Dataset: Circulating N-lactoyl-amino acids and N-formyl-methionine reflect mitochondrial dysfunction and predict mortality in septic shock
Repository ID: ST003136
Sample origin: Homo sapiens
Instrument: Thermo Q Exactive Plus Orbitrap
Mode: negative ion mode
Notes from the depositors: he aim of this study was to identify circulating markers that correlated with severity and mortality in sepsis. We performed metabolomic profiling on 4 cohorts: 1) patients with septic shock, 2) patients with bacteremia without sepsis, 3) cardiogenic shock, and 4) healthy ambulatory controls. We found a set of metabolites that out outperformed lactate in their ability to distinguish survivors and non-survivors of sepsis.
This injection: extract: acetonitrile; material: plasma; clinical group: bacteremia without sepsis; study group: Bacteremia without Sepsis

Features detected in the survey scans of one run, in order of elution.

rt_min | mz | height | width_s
1.71 | 648.389 | 2.9e5 | 6
1.71 | 600.331 | 2.9e5 | 5
1.71 | 449.255 | 2.8e5 | 5
1.71 | 583.338 | 2.8e5 | 6
1.71 | 129.008 | 2.7e5 | 7
1.71 | 504.309 | 1.9e5 | 3
1.71 | 125.900 | 1.9e5 | 14
1.71 | 409.237 | 1.0e5 | 5
1.71 | 564.331 | 7.2e4 | 6
1.71 | 102.038 | 4.2e4 | 59
1.71 | 220.887 | 4.0e4 | 29
1.73 | 624.389 | 7.2e5 | 7
1.73 | 556.326 | 5.1e5 | 7
1.73 | 581.321 | 3.6e5 | 7
1.73 | 540.331 | 3.0e5 | 7
1.73 | 502.295 | 2.4e5 | 5
1.73 | 576.332 | 1.6e5 | 6
1.73 | 256.628 | 1.3e5 | 5
1.73 | 328.162 | 1.3e5 | 8
1.73 | 128.072 | 9.9e4 | 18
1.73 | 328.664 | 9.0e4 | 4
1.73 | 150.921 | 7.0e4 | 6
1.73 | 288.114 | 3.6e4 | 8
1.75 | 552.331 | 8.2e5 | 6
1.75 | 512.269 | 2.6e5 | 6
1.75 | 498.263 | 1.8e5 | 6
1.75 | 540.367 | 1.5e5 | 6
1.75 | 217.988 | 1.4e5 | 12
1.75 | 535.315 | 1.4e5 | 5
1.75 | 555.306 | 8.4e4 | 5
1.75 | 840.406 | 5.4e4 | 8
1.77 | 161.914 | 1.5e5 | 12
1.77 | 243.899 | 1.3e5 | 8
1.77 | 129.075 | 1.0e5 | 14
1.77 | 223.798 | 7.0e4 | 18
1.77 | 245.895 | 5.1e4 | 7
1.77 | 214.833 | 4.1e4 | 7
1.77 | 238.093 | 3.9e4 | 20
1.77 | 622.373 | 3.8e4 | 5
1.78 | 452.279 | 6.2e5 | 7
